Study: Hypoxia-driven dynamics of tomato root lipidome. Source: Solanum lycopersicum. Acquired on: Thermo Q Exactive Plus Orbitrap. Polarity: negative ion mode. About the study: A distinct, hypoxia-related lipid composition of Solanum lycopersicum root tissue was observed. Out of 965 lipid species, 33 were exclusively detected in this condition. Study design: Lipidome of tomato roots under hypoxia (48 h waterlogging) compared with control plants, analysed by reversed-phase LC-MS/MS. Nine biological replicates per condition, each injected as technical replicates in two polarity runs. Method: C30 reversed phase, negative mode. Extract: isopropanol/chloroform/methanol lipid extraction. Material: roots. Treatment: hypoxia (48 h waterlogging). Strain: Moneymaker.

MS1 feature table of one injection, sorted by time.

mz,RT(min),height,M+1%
116.920,23.97,5.6e5,-
271.016,23.99,2.7e5,8
197.962,23.99,2.4e5,-
113.023,23.99,2.3e5,-
942.716,23.99,1.3e5,55
290.866,23.99,1.2e5,-
180.972,23.99,1.1e5,-
156.894,23.99,6.9e4,-
341.857,23.99,6.6e4,-
219.878,24.01,2.2e5,-
330.857,24.01,8.1e4,-
284.867,24.01,8.0e4,-
342.855,24.01,7.8e4,-
214.909,24.01,6.9e4,-
303.898,24.01,5.7e4,31
228.905,24.02,1.8e5,-
280.898,24.02,1.3e5,-
190.887,24.02,1.1e5,-
333.856,24.02,8.9e4,-
134.920,24.02,7.6e4,-
287.866,24.02,7.1e4,-
188.887,24.02,6.9e4,-
210.916,24.03,1.4e5,-
334.854,24.03,8.9e4,-
288.865,24.03,8.1e4,-
257.908,24.03,7.7e4,-
319.872,24.03,6.2e4,-
199.850,24.03,5.7e4,-
117.935,24.04,4.8e5,-
113.925,24.05,2.9e5,-
112.945,24.05,2.0e5,-
127.039,24.09,5.9e4,-
156.980,24.11,4.0e5,-
222.878,24.11,3.6e5,-
142.928,24.11,3.4e5,-
189.920,24.11,3.1e5,-
213.910,24.11,2.5e5,-
160.917,24.11,2.4e5,-
112.980,24.11,1.9e5,-
200.858,24.11,1.7e5,-
224.880,24.11,1.7e5,-
130.928,24.11,1.5e5,-
218.877,24.11,1.4e5,-
336.855,24.11,1.4e5,-
259.900,24.11,8.8e4,-
184.889,24.11,7.7e4,-
187.888,24.11,7.7e4,-
160.891,24.11,7.5e4,-
317.006,24.11,7.2e4,-
160.934,24.11,5.7e4,-
258.901,24.13,4.0e5,-
113.925,24.13,3.5e5,-
133.922,24.13,3.1e5,-
160.973,24.13,2.4e5,-
101.932,24.13,2.1e5,-
216.879,24.13,2.1e5,-
102.930,24.13,5.9e4,-
221.878,24.15,1.5e5,-
131.914,24.15,1.4e5,13
236.930,24.15,6.8e4,-
256.906,24.15,5.8e4,-
118.923,24.16,3.2e5,-
220.877,24.16,2.4e5,-
114.933,24.16,2.3e5,-
100.924,24.16,1.9e5,-
162.892,24.16,1.0e5,-
134.920,24.16,7.3e4,-
117.927,24.18,5.2e5,-
112.980,24.18,1.7e5,-
145.930,24.18,1.4e5,-
118.935,24.18,8.5e4,-
134.893,24.19,3.7e5,-
338.857,24.19,5.7e4,-
113.023,24.19,2.1e5,-
103.039,24.21,1.5e5,-
134.894,24.22,3.5e5,-
335.856,24.22,6.2e4,-
112.981,24.23,1.9e5,-
112.946,24.24,1.9e5,-
209.849,24.24,6.4e4,-
188.887,24.24,6.2e4,-
112.980,24.24,1.9e5,-
136.890,24.24,1.2e5,-
210.848,24.24,6.4e4,-
206.850,24.24,5.9e4,-
212.849,24.26,7.9e4,-
113.022,24.27,1.9e5,-
116.920,24.31,3.1e5,-
752.677,24.31,8.7e4,51
143.070,24.40,7.6e4,8
127.039,24.40,6.3e4,-
859.666,24.44,2.9e5,57
146.922,24.44,1.5e5,-
113.022,24.44,1.1e5,-
113.024,24.45,1.9e5,-
116.920,24.49,5.0e5,-
112.946,24.52,2.2e5,-
146.922,24.54,1.5e5,-
740.677,24.54,9.1e4,48
336.855,24.56,1.9e5,-
